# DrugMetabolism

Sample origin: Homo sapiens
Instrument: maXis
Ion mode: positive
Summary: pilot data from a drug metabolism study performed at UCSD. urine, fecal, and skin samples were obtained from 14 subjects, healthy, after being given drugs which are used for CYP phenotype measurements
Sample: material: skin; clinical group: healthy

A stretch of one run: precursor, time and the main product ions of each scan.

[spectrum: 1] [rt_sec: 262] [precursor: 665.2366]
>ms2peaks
- 102.0652 / 4
- 133.0837 / 8
- 177.1141 / 3
- 227.2012 / 5
- 337.1061 / 65
- 338.1100 / 14
- 351.1207 / 100
- 352.1255 / 23
- 663.3588 / 4
- 663.4263 / 13

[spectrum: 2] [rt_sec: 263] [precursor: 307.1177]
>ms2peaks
- 109.0986 / 18
- 149.0585 / 18
- 153.0838 / 23
- 165.0924 / 44
- 171.0939 / 27
- 179.1053 / 25
- 193.1269 / 36
- 263.2017 / 21
- 288.1481 / 13
- 291.1971 / 100

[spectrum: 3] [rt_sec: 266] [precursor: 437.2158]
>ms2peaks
- 89.0555 / 26
- 251.1648 / 12
- 263.0864 / 11
- 366.2588 / 11
- 405.7443 / 15
- 417.2955 / 15
- 419.2885 / 14
- 435.2696 / 36
- 435.3149 / 16
- 437.2195 / 100

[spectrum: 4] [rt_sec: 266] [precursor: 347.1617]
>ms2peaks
- 90.0593 / 7
- 149.0480 / 7
- 165.1626 / 10
- 175.1558 / 8
- 241.0199 / 9
- 289.1311 / 10
- 293.1757 / 7
- 329.2476 / 14
- 345.1893 / 30
- 347.1634 / 100

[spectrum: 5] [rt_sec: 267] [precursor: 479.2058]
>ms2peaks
- 80.0534 / 5
- 125.0929 / 5
- 277.1793 / 5
- 298.1435 / 6
- 460.3359 / 5
- 461.2540 / 6
- 477.2300 / 7
- 477.2731 / 9
- 477.3260 / 14
- 479.2038 / 100

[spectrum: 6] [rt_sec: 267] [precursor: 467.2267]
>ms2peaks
- 177.1237 / 11
- 223.1720 / 10
- 261.1068 / 9
- 302.1528 / 8
- 307.1726 / 8
- 407.2074 / 12
- 433.3530 / 14
- 465.3174 / 18
- 465.3589 / 12
- 467.2230 / 100

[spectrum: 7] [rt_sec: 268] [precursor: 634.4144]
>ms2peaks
- 133.0849 / 10
- 142.0844 / 14
- 154.0852 / 14
- 365.1367 / 100
- 366.1404 / 23
- 436.3391 / 11
- 454.3528 / 72
- 455.3556 / 31
- 631.3818 / 10
- 632.3707 / 19

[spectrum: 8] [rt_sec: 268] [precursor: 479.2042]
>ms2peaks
- 163.1465 / 7
- 250.1296 / 7
- 265.1365 / 7
- 291.1911 / 9
- 443.2943 / 9
- 474.2816 / 7
- 476.2694 / 7
- 477.2438 / 7
- 477.2843 / 11
- 479.2033 / 100

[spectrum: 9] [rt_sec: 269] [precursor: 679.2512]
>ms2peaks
- 133.0810 / 3
- 335.2205 / 4
- 337.1048 / 100
- 338.1100 / 27
- 365.1362 / 77
- 366.1398 / 29
- 367.1440 / 4
- 676.3964 / 6
- 676.9041 / 3
- 677.4139 / 3

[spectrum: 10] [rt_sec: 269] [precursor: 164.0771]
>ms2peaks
- 91.0532 / 1
- 105.0301 / 100
- 106.0131 / 1
- 106.0338 / 8
- 164.0772 / 36

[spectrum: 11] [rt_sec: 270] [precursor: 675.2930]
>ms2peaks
- 333.1462 / 12
- 334.1491 / 3
- 337.1048 / 7
- 346.1347 / 1
- 365.1366 / 100
- 366.1395 / 24
- 367.1418 / 3
- 501.2129 / 1

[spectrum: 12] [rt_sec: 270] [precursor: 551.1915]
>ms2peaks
- 105.0305 / 4
- 149.0573 / 100
- 150.0608 / 12
- 163.0738 / 2
- 193.0852 / 39
- 194.0869 / 5
- 341.1003 / 7
- 342.1014 / 2
- 548.3646 / 5
- 549.3449 / 4

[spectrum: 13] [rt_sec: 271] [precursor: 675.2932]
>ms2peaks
- 89.0551 / 1
- 133.0829 / 3
- 177.1121 / 1
- 333.1457 / 13
- 334.1511 / 3
- 337.1056 / 8
- 365.1363 / 100
- 366.1394 / 23
- 367.1416 / 3

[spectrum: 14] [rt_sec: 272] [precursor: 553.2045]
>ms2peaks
- 133.0800 / 4
- 149.0565 / 3
- 177.1131 / 3
- 333.0992 / 5
- 388.3067 / 8
- 389.3063 / 4
- 431.1648 / 4
- 551.3242 / 14
- 551.6606 / 7
- 553.2043 / 100

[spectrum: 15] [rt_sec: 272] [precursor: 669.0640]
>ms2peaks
- 89.0566 / 17
- 133.0839 / 18
- 166.0888 / 7
- 177.1104 / 14
- 232.1288 / 9
- 365.1323 / 7
- 666.7224 / 13
- 667.0565 / 20
- 667.4001 / 15
- 669.0597 / 100

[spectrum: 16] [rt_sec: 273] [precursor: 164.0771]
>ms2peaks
- 91.0530 / 1
- 105.0301 / 100
- 106.0329 / 11
- 164.0770 / 37

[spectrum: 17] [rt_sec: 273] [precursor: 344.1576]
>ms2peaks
- 105.0301 / 12
- 163.0737 / 100
- 164.0769 / 11

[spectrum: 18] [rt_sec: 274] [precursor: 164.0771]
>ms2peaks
- 105.0299 / 100
- 106.0334 / 9
- 164.0771 / 40

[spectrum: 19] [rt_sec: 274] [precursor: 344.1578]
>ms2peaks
- 105.0301 / 14
- 106.0338 / 1
- 163.0737 / 100
- 164.0771 / 11

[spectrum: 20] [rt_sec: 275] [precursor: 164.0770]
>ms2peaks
- 105.0301 / 100
- 106.0334 / 10
- 164.0770 / 40

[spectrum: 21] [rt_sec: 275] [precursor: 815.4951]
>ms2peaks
- 89.0558 / 5
- 133.0833 / 10
- 177.1117 / 8
- 221.1383 / 4
- 247.2048 / 3
- 291.2317 / 4
- 812.4787 / 4
- 813.0068 / 19
- 813.5084 / 18
- 815.4870 / 100

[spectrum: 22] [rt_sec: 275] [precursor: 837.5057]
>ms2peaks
- 89.0553 / 3
- 133.0827 / 7
- 177.1102 / 7
- 221.1384 / 4
- 291.2323 / 5
- 804.5037 / 2
- 834.4911 / 4
- 835.0186 / 22
- 835.5242 / 21
- 837.4994 / 100

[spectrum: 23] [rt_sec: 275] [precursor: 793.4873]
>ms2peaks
- 89.0555 / 29
- 133.0829 / 71
- 177.1101 / 51
- 199.1254 / 20
- 221.1380 / 23
- 265.1654 / 23
- 291.2328 / 30
- 790.4615 / 26
- 790.9941 / 100
- 791.4936 / 91

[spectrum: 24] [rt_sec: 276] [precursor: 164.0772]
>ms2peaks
- 105.0301 / 100
- 106.0338 / 11
- 164.0774 / 37

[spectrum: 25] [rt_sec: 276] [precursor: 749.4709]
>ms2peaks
- 89.0558 / 51
- 133.0834 / 90
- 177.1105 / 79
- 221.1381 / 50
- 243.1523 / 30
- 265.1652 / 30
- 291.2310 / 38
- 746.4365 / 37
- 746.9675 / 100
- 747.4722 / 78

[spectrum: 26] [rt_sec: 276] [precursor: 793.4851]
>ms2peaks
- 89.0554 / 37
- 133.0837 / 61
- 177.1104 / 30
- 221.1391 / 22
- 247.2043 / 23
- 265.1648 / 21
- 291.2332 / 33
- 790.4641 / 28
- 790.9926 / 100
- 791.4998 / 93

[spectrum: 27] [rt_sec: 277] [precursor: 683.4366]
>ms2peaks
- 89.0554 / 51
- 133.0833 / 100
- 177.1119 / 80
- 199.1242 / 37
- 221.1378 / 68
- 243.1517 / 32
- 247.2050 / 32
- 291.2321 / 33
- 680.9282 / 57
- 681.4272 / 47

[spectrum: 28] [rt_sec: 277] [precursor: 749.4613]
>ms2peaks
- 89.0552 / 27
- 133.0834 / 74
- 177.1103 / 48
- 199.1257 / 17
- 221.1377 / 35
- 243.1517 / 27
- 291.2330 / 29
- 746.4427 / 32
- 746.9661 / 100
- 747.4706 / 87

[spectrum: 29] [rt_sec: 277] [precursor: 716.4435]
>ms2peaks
- 89.0561 / 52
- 133.0828 / 100
- 166.0885 / 45
- 177.1100 / 52
- 188.1025 / 38
- 221.1373 / 32
- 254.1431 / 28
- 291.2343 / 43
- 713.4085 / 35
- 716.4434 / 54

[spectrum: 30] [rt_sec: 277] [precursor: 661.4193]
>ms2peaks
- 89.0556 / 47
- 133.0834 / 100
- 177.1112 / 82
- 199.1249 / 40
- 221.1379 / 56
- 243.1523 / 32
- 291.2332 / 34
- 658.3868 / 35
- 658.9144 / 75
- 659.4173 / 55

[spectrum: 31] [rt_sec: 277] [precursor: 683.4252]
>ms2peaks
- 89.0552 / 46
- 133.0833 / 100
- 177.1105 / 79
- 199.1249 / 31
- 221.1375 / 46
- 247.2050 / 27
- 291.2335 / 33
- 680.3996 / 30
- 680.9269 / 84
- 681.4301 / 58

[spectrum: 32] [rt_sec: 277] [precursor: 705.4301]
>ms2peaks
- 89.0559 / 6
- 133.0834 / 7
- 177.1102 / 8
- 221.1371 / 4
- 365.1363 / 100
- 366.1404 / 20
- 702.4092 / 4
- 702.9410 / 11
- 703.4436 / 9
- 705.4220 / 80

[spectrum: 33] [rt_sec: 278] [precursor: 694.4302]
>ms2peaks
- 89.0559 / 59
- 133.0833 / 100
- 144.0756 / 37
- 166.0880 / 37
- 177.1096 / 55
- 210.1162 / 35
- 254.1423 / 39
- 291.2307 / 39
- 691.3962 / 55
- 691.8923 / 37

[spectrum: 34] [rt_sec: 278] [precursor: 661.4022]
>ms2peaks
- 89.0559 / 7
- 133.0831 / 11
- 177.1107 / 10
- 199.1244 / 5
- 221.1374 / 8
- 291.2309 / 4
- 658.3846 / 5
- 658.9144 / 14
- 659.4172 / 10
- 661.3946 / 100

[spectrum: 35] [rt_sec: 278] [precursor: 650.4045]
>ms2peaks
- 89.0556 / 72
- 133.0838 / 100
- 166.0890 / 34
- 177.1090 / 78
- 188.1008 / 37
- 232.1310 / 34
- 247.2034 / 37
- 291.2316 / 44
- 451.2318 / 32
- 647.3697 / 39

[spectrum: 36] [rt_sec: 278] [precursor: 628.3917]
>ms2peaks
- 89.0553 / 82
- 133.0835 / 100
- 144.0746 / 39
- 166.0877 / 41
- 177.1107 / 45
- 188.1022 / 41
- 210.1155 / 39
- 232.1283 / 35
- 291.2316 / 53
- 628.3959 / 36

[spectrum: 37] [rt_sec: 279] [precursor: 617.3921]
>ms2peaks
- 89.0553 / 55
- 133.0833 / 100
- 155.0972 / 32
- 177.1110 / 79
- 199.1245 / 36
- 221.1386 / 49
- 291.2320 / 45
- 614.3591 / 32
- 614.8906 / 60
- 615.3925 / 48

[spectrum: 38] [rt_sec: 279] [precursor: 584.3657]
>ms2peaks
- 89.0552 / 94
- 133.0833 / 100
- 166.0892 / 40
- 177.1102 / 43
- 210.1161 / 41
- 247.2060 / 36
- 254.1418 / 32
- 291.2329 / 47
- 407.2057 / 37
- 581.3316 / 64

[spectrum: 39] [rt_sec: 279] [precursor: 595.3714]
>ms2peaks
- 89.0550 / 94
- 133.0829 / 100
- 155.0968 / 40
- 165.0891 / 38
- 177.1107 / 91
- 221.1374 / 51
- 291.2318 / 65
- 592.3486 / 59
- 592.8766 / 74
- 593.3782 / 55

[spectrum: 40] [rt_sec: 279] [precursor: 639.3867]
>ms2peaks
- 89.0553 / 7
- 124.0779 / 4
- 133.0832 / 14
- 177.1115 / 12
- 199.1247 / 6
- 221.1385 / 7
- 291.2318 / 5
- 636.9034 / 9
- 637.4049 / 9
- 639.3819 / 100

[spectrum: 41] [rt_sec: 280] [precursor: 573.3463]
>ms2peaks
- 89.0557 / 4
- 121.0613 / 4
- 133.0838 / 9
- 155.0970 / 4
- 177.1110 / 8
- 243.1515 / 4
- 570.3340 / 4
- 570.8544 / 4
- 571.3655 / 4
- 573.3431 / 100

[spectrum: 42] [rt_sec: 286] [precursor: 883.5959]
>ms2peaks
- 89.0564 / 1
- 124.0778 / 1
- 133.0831 / 1
- 177.1072 / 1
- 265.1684 / 1
- 283.2604 / 2
- 284.2648 / 1
- 879.6488 / 2
- 880.6437 / 1
- 883.5950 / 100

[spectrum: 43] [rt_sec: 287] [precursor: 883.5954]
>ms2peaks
- 89.0579 / 1
- 133.0839 / 2
- 177.1102 / 1
- 221.1376 / 1
- 265.1625 / 1
- 283.2640 / 3
- 284.2657 / 1
- 879.6431 / 2
- 880.6543 / 1
- 883.5956 / 100

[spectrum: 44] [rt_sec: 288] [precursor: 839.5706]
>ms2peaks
- 89.0561 / 1
- 133.0832 / 2
- 168.1062 / 1
- 177.1096 / 1
- 265.1649 / 1
- 283.2621 / 3
- 284.2671 / 1
- 835.6202 / 2
- 836.6216 / 1
- 839.5696 / 100

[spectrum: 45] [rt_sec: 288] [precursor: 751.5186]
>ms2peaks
- 133.0841 / 1
- 283.2643 / 1
- 749.5028 / 1
- 751.5176 / 100

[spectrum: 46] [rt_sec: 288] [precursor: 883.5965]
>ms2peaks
- 133.0835 / 1
- 177.1099 / 1
- 283.2651 / 1
- 879.6450 / 3
- 880.6414 / 1
- 883.5954 / 100

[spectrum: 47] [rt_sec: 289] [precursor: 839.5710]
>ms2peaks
- 133.0849 / 1
- 177.1101 / 1
- 221.1369 / 1
- 283.2632 / 3
- 284.2687 / 1
- 835.6191 / 2
- 836.6182 / 1
- 839.5707 / 100

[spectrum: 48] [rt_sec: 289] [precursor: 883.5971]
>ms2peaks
- 177.1089 / 1
- 283.2617 / 1
- 879.6503 / 3
- 880.6418 / 2
- 883.5969 / 100

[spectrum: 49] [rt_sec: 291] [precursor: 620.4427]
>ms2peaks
- 89.0555 / 1
- 124.0778 / 2
- 133.0829 / 2
- 283.2625 / 2
- 540.0075 / 2
- 620.4433 / 100

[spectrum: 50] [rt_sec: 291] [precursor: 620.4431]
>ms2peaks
- 283.2631 / 3
- 540.0070 / 2
- 620.4426 / 100

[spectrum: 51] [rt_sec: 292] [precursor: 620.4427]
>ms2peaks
- 540.0047 / 2
- 620.4428 / 100

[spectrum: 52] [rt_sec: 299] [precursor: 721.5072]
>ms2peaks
- 89.0536 / 1
- 124.0772 / 1
- 133.0836 / 2
- 177.1078 / 1
- 283.2617 / 1
- 284.2634 / 1
- 445.2344 / 1
- 719.4301 / 1
- 719.4854 / 1
- 721.5086 / 100

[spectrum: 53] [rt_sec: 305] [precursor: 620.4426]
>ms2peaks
- 540.0092 / 8
- 558.0190 / 2
- 620.4418 / 100

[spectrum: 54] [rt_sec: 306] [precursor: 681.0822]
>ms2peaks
- 89.0562 / 18
- 133.0836 / 31
- 166.0889 / 23
- 177.1118 / 27
- 283.2666 / 18
- 311.2944 / 63
- 365.1369 / 26
- 677.4811 / 100
- 678.4841 / 80
- 681.0790 / 27

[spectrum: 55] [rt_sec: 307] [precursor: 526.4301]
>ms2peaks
- 89.0550 / 50
- 133.0829 / 70
- 177.1132 / 33
- 183.2092 / 16
- 221.1350 / 15
- 271.2622 / 15
- 327.2009 / 29
- 509.4043 / 99
- 510.4122 / 30
- 526.4357 / 100

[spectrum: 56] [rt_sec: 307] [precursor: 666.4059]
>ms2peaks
- 89.0560 / 29
- 133.0826 / 42
- 177.1084 / 29
- 221.1362 / 15
- 254.1412 / 15
- 283.2609 / 15
- 311.2940 / 59
- 663.4657 / 100
- 664.4672 / 57
- 666.4006 / 23

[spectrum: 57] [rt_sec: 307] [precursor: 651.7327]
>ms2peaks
- 89.0562 / 43
- 124.0789 / 27
- 133.0832 / 51
- 177.1091 / 45
- 188.1015 / 29
- 283.2626 / 30
- 311.2928 / 100
- 337.1036 / 47
- 648.4713 / 56
- 651.7263 / 53

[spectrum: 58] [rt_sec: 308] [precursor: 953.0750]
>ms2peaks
- 89.0558 / 13
- 133.0841 / 20
- 177.1110 / 17
- 199.1211 / 6
- 221.1380 / 9
- 311.2941 / 62
- 312.2973 / 23
- 950.5876 / 6
- 951.3330 / 9
- 953.0707 / 100

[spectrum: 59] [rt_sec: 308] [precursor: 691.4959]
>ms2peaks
- 89.0550 / 3
- 115.0704 / 1
- 124.0774 / 1
- 133.0846 / 3
- 177.1115 / 3
- 311.2937 / 4
- 688.4599 / 2
- 688.7727 / 1
- 689.4586 / 3
- 691.4949 / 100

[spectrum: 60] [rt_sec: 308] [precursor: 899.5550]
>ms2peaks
- 89.0562 / 12
- 133.0835 / 29
- 177.1104 / 23
- 311.2942 / 93
- 312.2965 / 21
- 896.5479 / 18
- 897.5425 / 45
- 897.7849 / 65
- 898.0393 / 76
- 899.5508 / 100

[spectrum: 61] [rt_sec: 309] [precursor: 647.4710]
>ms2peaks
- 89.0551 / 3
- 133.0817 / 2
- 221.1390 / 2
- 333.1464 / 9
- 334.1549 / 5
- 337.1054 / 10
- 644.4316 / 2
- 645.3884 / 3
- 645.4379 / 3
- 647.4693 / 100

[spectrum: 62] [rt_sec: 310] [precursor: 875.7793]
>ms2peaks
- 89.0560 / 10
- 133.0831 / 11
- 177.1088 / 8
- 188.1004 / 4
- 221.1397 / 7
- 283.2643 / 6
- 311.2954 / 47
- 312.2962 / 12
- 873.5554 / 4
- 875.7747 / 100

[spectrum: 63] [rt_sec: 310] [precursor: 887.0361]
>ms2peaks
- 117.0873 / 6
- 133.0827 / 9
- 144.0753 / 8
- 177.1109 / 17
- 221.1385 / 8
- 311.2950 / 57
- 312.2979 / 10
- 883.4990 / 9
- 885.3030 / 13
- 887.0330 / 100

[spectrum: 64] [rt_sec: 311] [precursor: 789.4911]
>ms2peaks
- 89.0558 / 3
- 133.0828 / 4
- 177.1115 / 4
- 283.2641 / 18
- 284.2696 / 4
- 785.4971 / 3
- 786.4796 / 3
- 787.0131 / 15
- 787.5116 / 14
- 789.4888 / 100

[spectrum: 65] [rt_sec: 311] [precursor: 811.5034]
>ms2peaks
- 89.0551 / 7
- 133.0820 / 9
- 177.1090 / 7
- 283.2605 / 15
- 311.2934 / 20
- 809.0128 / 6
- 809.5459 / 19
- 809.7357 / 6
- 809.9920 / 5
- 811.5030 / 100

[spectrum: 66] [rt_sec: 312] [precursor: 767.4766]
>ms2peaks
- 89.0547 / 4
- 133.0844 / 3
- 177.1096 / 4
- 221.1375 / 2
- 283.2639 / 21
- 284.2693 / 6
- 756.9811 / 3
- 764.9929 / 13
- 765.5090 / 19
- 767.4772 / 100

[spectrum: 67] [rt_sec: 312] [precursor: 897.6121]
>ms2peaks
- 133.0825 / 2
- 311.2935 / 4
- 313.1791 / 5
- 314.1770 / 2
- 853.7446 / 2
- 893.5147 / 2
- 893.6238 / 2
- 893.6524 / 2
- 895.5769 / 2
- 897.6113 / 100

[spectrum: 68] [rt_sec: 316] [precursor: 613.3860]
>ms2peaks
- 89.0561 / 16
- 133.0826 / 20
- 177.1113 / 12
- 197.2250 / 4
- 283.2629 / 15
- 285.2797 / 6
- 610.9079 / 5
- 611.4232 / 7
- 611.4734 / 12
- 613.3860 / 100

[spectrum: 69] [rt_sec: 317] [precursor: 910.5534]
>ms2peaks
- 177.1116 / 7
- 311.2932 / 22
- 455.3357 / 6
- 601.3076 / 30
- 906.5641 / 6
- 907.2571 / 6
- 907.5661 / 8
- 908.5597 / 14
- 908.8967 / 24
- 910.5538 / 100

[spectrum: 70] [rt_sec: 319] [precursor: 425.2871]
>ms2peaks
- 108.9351 / 1
- 137.1327 / 1
- 180.9892 / 2
- 188.1052 / 1
- 237.0509 / 1
- 281.2256 / 1
- 393.3534 / 1
- 407.3257 / 2
- 411.3641 / 2
- 425.2883 / 100

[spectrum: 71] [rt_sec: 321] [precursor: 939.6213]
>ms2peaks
- 177.1116 / 1
- 283.2627 / 3
- 601.3143 / 12
- 602.3215 / 3
- 935.6199 / 2
- 935.6694 / 2
- 936.6699 / 2
- 937.6254 / 2
- 937.6482 / 2
- 939.6208 / 100

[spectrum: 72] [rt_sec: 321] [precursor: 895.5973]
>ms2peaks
- 133.0844 / 1
- 177.1142 / 1
- 283.2628 / 2
- 284.2705 / 1
- 891.5703 / 2
- 891.6364 / 2
- 892.5812 / 2
- 892.6503 / 1
- 893.6190 / 2
- 895.5961 / 100

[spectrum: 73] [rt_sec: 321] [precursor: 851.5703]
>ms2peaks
- 283.2672 / 2
- 284.2632 / 2
- 769.6402 / 1
- 792.8141 / 2
- 847.5342 / 1
- 847.6099 / 2
- 848.5311 / 2
- 849.5457 / 2
- 849.5982 / 3
- 851.5704 / 100

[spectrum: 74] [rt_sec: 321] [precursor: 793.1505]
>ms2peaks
- 133.0824 / 8
- 144.0759 / 7
- 311.2942 / 34
- 312.2987 / 9
- 789.4898 / 6
- 789.5643 / 6
- 791.1616 / 15
- 791.3790 / 7
- 791.5063 / 20
- 793.1497 / 100

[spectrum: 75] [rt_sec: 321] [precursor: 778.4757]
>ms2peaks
- 89.0551 / 5
- 144.0747 / 8
- 311.2951 / 33
- 312.2986 / 8
- 774.9833 / 6
- 775.4806 / 7
- 776.4868 / 19
- 776.5786 / 6
- 776.8228 / 13
- 778.4731 / 100

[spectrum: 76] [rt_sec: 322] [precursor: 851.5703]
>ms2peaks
- 103.0709 / 1
- 177.1110 / 1
- 283.2621 / 1
- 847.5887 / 2
- 848.5079 / 1
- 848.6049 / 2
- 849.0121 / 1
- 849.2562 / 1
- 849.5640 / 3
- 851.5684 / 100

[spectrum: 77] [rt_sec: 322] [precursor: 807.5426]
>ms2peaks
- 85.0936 / 1
- 283.2572 / 1
- 803.5552 / 2
- 804.5182 / 1
- 804.5417 / 1
- 804.5853 / 1
- 805.5002 / 2
- 805.5578 / 2
- 805.8344 / 2
- 807.5435 / 100

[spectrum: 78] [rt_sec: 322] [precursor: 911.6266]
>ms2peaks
- 177.1118 / 1
- 601.3141 / 4
- 907.5341 / 1
- 907.6064 / 4
- 907.6739 / 3
- 908.5385 / 2
- 908.6219 / 3
- 909.2311 / 1
- 909.5887 / 2
- 911.6265 / 100

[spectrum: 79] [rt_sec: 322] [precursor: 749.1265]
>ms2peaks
- 89.0560 / 3
- 133.0831 / 5
- 210.1213 / 4
- 232.1342 / 3
- 311.2953 / 18
- 745.5048 / 6
- 747.1369 / 14
- 747.4709 / 8
- 747.5526 / 3
- 749.1248 / 100

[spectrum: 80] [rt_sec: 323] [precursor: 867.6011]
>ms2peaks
- 551.3236 / 3
- 552.3186 / 2
- 863.5387 / 2
- 863.5728 / 1
- 863.6463 / 3
- 864.4985 / 1
- 864.5798 / 1
- 864.6028 / 1
- 865.5765 / 2
- 867.6010 / 100

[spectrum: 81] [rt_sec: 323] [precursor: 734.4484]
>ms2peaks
- 89.0551 / 8
- 133.0842 / 7
- 144.0738 / 5
- 188.1040 / 8
- 311.2944 / 27
- 731.4530 / 5
- 731.5133 / 10
- 732.4591 / 10
- 732.8008 / 23
- 734.4486 / 100

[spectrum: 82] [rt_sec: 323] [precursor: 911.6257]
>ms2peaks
- 283.2650 / 3
- 601.3110 / 6
- 907.5482 / 6
- 907.6647 / 5
- 908.0897 / 2
- 908.5831 / 3
- 908.6340 / 5
- 908.6805 / 2
- 909.5930 / 3
- 911.6251 / 100

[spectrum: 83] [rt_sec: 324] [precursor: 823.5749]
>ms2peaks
- 133.0851 / 1
- 283.2666 / 1
- 819.5449 / 1
- 819.6240 / 3
- 820.5540 / 2
- 820.6310 / 1
- 821.5107 / 1
- 821.5591 / 1
- 821.6260 / 1
- 823.5749 / 100

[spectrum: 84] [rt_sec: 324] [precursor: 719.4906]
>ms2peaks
- 89.0557 / 1
- 133.0820 / 3
- 177.1138 / 1
- 284.2661 / 2
- 311.2986 / 3
- 312.2993 / 2
- 716.4832 / 1
- 717.5141 / 5
- 717.7859 / 3
- 719.4914 / 100

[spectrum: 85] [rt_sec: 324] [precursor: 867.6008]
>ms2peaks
- 551.3201 / 9
- 552.3240 / 2
- 808.5546 / 2
- 863.5204 / 1
- 863.5992 / 3
- 863.6663 / 2
- 864.5483 / 3
- 864.8854 / 1
- 865.6170 / 1
- 867.6020 / 100

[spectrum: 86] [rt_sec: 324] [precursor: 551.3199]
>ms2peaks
- 337.1054 / 3
- 449.2531 / 2
- 451.2683 / 2
- 466.2784 / 2
- 493.2405 / 2
- 548.3705 / 3
- 548.4013 / 2
- 549.3054 / 11
- 549.3774 / 5
- 551.3202 / 100

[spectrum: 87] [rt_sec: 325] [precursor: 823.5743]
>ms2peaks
- 690.4358 / 1
- 819.4923 / 1
- 819.5659 / 2
- 819.6160 / 3
- 820.5662 / 2
- 820.6199 / 1
- 821.5078 / 1
- 821.5605 / 1
- 821.6244 / 1
- 823.5739 / 100

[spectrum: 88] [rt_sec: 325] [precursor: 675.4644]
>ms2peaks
- 133.0822 / 2
- 311.2936 / 5
- 312.2954 / 2
- 337.1047 / 4
- 355.0679 / 1
- 365.1338 / 5
- 672.4311 / 2
- 673.4787 / 4
- 673.7598 / 1
- 675.4655 / 100

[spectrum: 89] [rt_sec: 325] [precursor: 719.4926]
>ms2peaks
- 133.0831 / 2
- 311.2911 / 5
- 715.9444 / 2
- 716.4641 / 3
- 716.5267 / 2
- 716.9638 / 3
- 717.4216 / 3
- 717.4898 / 7
- 717.7791 / 3
- 719.4907 / 100

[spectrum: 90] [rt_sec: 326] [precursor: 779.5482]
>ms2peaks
- 117.0884 / 1
- 133.0810 / 1
- 177.1094 / 1
- 466.3428 / 1
- 467.3554 / 1
- 775.5089 / 2
- 776.5033 / 1
- 776.5541 / 2
- 777.5134 / 1
- 779.5482 / 100

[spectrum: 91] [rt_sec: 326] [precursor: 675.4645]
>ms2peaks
- 89.0552 / 4
- 133.0851 / 3
- 311.2968 / 11
- 337.1051 / 6
- 365.1321 / 15
- 672.4480 / 7
- 673.4302 / 5
- 673.4879 / 11
- 673.7563 / 4
- 675.4661 / 100

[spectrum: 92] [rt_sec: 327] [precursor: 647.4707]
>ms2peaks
- 337.1049 / 3
- 567.4532 / 1
- 644.5223 / 1
- 645.4354 / 1
- 647.4710 / 100

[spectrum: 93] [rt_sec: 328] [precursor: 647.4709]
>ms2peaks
- 89.0561 / 1
- 117.0901 / 1
- 133.0792 / 1
- 177.1084 / 1
- 311.2946 / 1
- 337.1024 / 5
- 567.4433 / 1
- 644.4515 / 1
- 645.4383 / 1
- 647.4706 / 100

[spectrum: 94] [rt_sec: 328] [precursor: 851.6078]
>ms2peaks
- 133.0844 / 1
- 311.2921 / 5
- 847.5281 / 23
- 847.6688 / 1
- 848.0330 / 34
- 848.5333 / 19
- 849.0334 / 7
- 849.5441 / 3
- 850.0302 / 1
- 851.6061 / 100

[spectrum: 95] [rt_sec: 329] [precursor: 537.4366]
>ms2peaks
- 89.0557 / 98
- 133.0838 / 100
- 177.1100 / 59
- 327.2005 / 49
- 363.1694 / 54
- 419.2339 / 43
- 475.2988 / 62
- 497.2804 / 44
- 535.3953 / 38
- 537.4404 / 98

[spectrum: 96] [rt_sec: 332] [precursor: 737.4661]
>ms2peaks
- 89.0558 / 2
- 133.0842 / 2
- 144.0770 / 2
- 177.1183 / 2
- 311.2957 / 17
- 312.3011 / 5
- 734.9906 / 9
- 735.3950 / 10
- 735.4861 / 10
- 737.4651 / 100

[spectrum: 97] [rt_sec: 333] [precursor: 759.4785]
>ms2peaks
- 133.0824 / 7
- 311.2953 / 19
- 337.1058 / 4
- 755.5494 / 6
- 756.5662 / 7
- 756.9976 / 10
- 757.4699 / 5
- 757.5073 / 7
- 757.5683 / 3
- 759.4778 / 100

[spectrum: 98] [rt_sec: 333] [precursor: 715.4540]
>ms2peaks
- 133.0823 / 4
- 177.1112 / 3
- 311.2943 / 16
- 312.2997 / 3
- 633.4532 / 3
- 711.5408 / 3
- 712.5438 / 5
- 712.9772 / 12
- 713.4737 / 12
- 715.4536 / 100

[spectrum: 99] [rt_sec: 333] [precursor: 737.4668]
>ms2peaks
- 133.0841 / 3
- 177.1121 / 4
- 311.2953 / 14
- 312.2963 / 4
- 733.5327 / 3
- 734.5382 / 3
- 734.9872 / 12
- 735.3996 / 9
- 735.4878 / 13
- 737.4669 / 100

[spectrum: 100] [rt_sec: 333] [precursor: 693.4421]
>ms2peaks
- 133.0852 / 5
- 311.2951 / 20
- 312.3008 / 5
- 337.1082 / 2
- 689.4888 / 2
- 690.5097 / 2
- 690.9570 / 7
- 691.3694 / 4
- 691.4871 / 8
- 693.4405 / 100

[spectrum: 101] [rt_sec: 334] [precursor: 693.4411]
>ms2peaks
- 89.0571 / 3
- 133.0811 / 4
- 166.0892 / 3
- 177.1129 / 5
- 311.2929 / 13
- 312.2982 / 2
- 690.9634 / 11
- 691.3721 / 2
- 691.4653 / 12
- 693.4397 / 100

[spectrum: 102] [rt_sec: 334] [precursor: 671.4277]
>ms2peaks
- 89.0552 / 2
- 133.0833 / 4
- 177.1094 / 4
- 311.2939 / 20
- 312.2960 / 2
- 668.1274 / 2
- 668.5190 / 4
- 668.9526 / 5
- 669.4506 / 12
- 671.4255 / 100

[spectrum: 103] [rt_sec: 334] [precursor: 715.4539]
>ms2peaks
- 147.1018 / 2
- 311.2953 / 17
- 312.2996 / 7
- 711.5331 / 4
- 712.4699 / 6
- 712.5396 / 5
- 712.9756 / 11
- 713.4214 / 3
- 713.4670 / 15
- 715.4557 / 100

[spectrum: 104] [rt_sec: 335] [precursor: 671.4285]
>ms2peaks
- 311.2953 / 13
- 312.2991 / 3
- 660.4356 / 2
- 667.7833 / 4
- 668.1247 / 4
- 668.4705 / 2
- 668.5150 / 2
- 668.9493 / 6
- 669.4499 / 7
- 671.4267 / 100

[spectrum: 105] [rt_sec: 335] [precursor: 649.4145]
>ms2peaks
- 108.0831 / 3
- 137.1031 / 3
- 311.2949 / 16
- 312.2943 / 3
- 337.1052 / 36
- 338.1076 / 7
- 646.9354 / 5
- 647.4331 / 4
- 647.4760 / 3
- 649.4123 / 100

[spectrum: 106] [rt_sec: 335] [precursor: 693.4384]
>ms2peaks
- 133.0835 / 6
- 188.0992 / 4
- 311.2967 / 16
- 337.1038 / 6
- 339.3264 / 4
- 690.4980 / 8
- 690.9668 / 11
- 691.3723 / 5
- 691.4699 / 14
- 693.4390 / 100

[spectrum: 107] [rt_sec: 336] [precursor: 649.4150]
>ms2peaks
- 87.0407 / 3
- 108.0814 / 3
- 117.0877 / 6
- 311.2968 / 15
- 312.2981 / 7
- 337.1056 / 51
- 338.1094 / 4
- 646.9333 / 6
- 647.4478 / 7
- 649.4150 / 100

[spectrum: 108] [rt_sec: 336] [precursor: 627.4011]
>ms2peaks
- 115.0738 / 2
- 133.0877 / 3
- 177.1128 / 4
- 311.2950 / 19
- 312.3000 / 3
- 624.0313 / 8
- 624.9204 / 5
- 625.0365 / 5
- 625.4236 / 6
- 627.4023 / 100

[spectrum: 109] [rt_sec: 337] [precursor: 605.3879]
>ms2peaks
- 133.0849 / 2
- 177.1137 / 1
- 210.1186 / 2
- 311.2944 / 15
- 312.2958 / 3
- 365.1395 / 2
- 602.4363 / 1
- 602.9094 / 4
- 603.4277 / 6
- 605.3870 / 100

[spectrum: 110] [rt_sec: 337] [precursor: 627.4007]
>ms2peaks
- 115.0702 / 3
- 185.1174 / 3
- 214.1374 / 3
- 311.2965 / 13
- 312.2958 / 3
- 624.0388 / 15
- 624.9135 / 3
- 625.0301 / 4
- 625.4244 / 5
- 627.4001 / 100

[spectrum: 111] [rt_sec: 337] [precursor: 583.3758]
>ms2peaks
- 89.0556 / 2
- 133.0847 / 2
- 177.1086 / 2
- 311.2958 / 14
- 312.3034 / 3
- 580.4246 / 2
- 580.8895 / 3
- 581.3279 / 4
- 581.4053 / 3
- 583.3754 / 100

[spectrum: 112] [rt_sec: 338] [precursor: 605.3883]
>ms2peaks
- 89.0559 / 3
- 175.1285 / 3
- 311.2984 / 12
- 312.2993 / 6
- 365.1346 / 5
- 602.4001 / 3
- 602.4351 / 3
- 602.9023 / 2
- 603.4228 / 7
- 605.3881 / 100

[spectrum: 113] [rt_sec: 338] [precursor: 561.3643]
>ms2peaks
- 87.0378 / 2
- 89.0551 / 4
- 133.0827 / 4
- 177.1126 / 3
- 207.1335 / 2
- 311.2964 / 21
- 312.2952 / 5
- 550.3707 / 2
- 559.3983 / 3
- 561.3618 / 100

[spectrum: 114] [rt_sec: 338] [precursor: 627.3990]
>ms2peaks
- 117.0884 / 9
- 175.1341 / 8
- 311.2906 / 13
- 623.0346 / 7
- 624.0359 / 52
- 624.4086 / 7
- 625.0398 / 19
- 625.4221 / 13
- 625.4575 / 7
- 627.4030 / 100

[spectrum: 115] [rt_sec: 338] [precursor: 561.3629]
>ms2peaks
- 133.0860 / 2
- 177.1095 / 3
- 251.1265 / 2
- 265.1658 / 2
- 311.2950 / 18
- 312.3028 / 2
- 550.3708 / 3
- 558.8912 / 3
- 559.3954 / 4
- 561.3625 / 100

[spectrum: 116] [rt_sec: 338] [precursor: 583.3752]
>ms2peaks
- 135.1169 / 2
- 267.1533 / 2
- 298.1560 / 2
- 311.2926 / 7
- 312.2959 / 3
- 558.0348 / 2
- 580.4358 / 2
- 580.9008 / 4
- 581.4030 / 7
- 583.3738 / 100

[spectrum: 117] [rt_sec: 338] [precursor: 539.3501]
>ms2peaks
- 133.0822 / 3
- 177.1161 / 2
- 221.1382 / 2
- 311.2943 / 20
- 312.3006 / 6
- 381.3011 / 2
- 499.3424 / 3
- 536.8922 / 2
- 537.3832 / 9
- 539.3494 / 100

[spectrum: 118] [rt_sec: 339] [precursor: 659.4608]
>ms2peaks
- 117.0900 / 54
- 175.1309 / 38
- 186.1246 / 82
- 215.1428 / 30
- 244.1670 / 50
- 247.8292 / 29
- 447.2971 / 27
- 621.4312 / 29
- 657.4120 / 34
- 657.4877 / 100
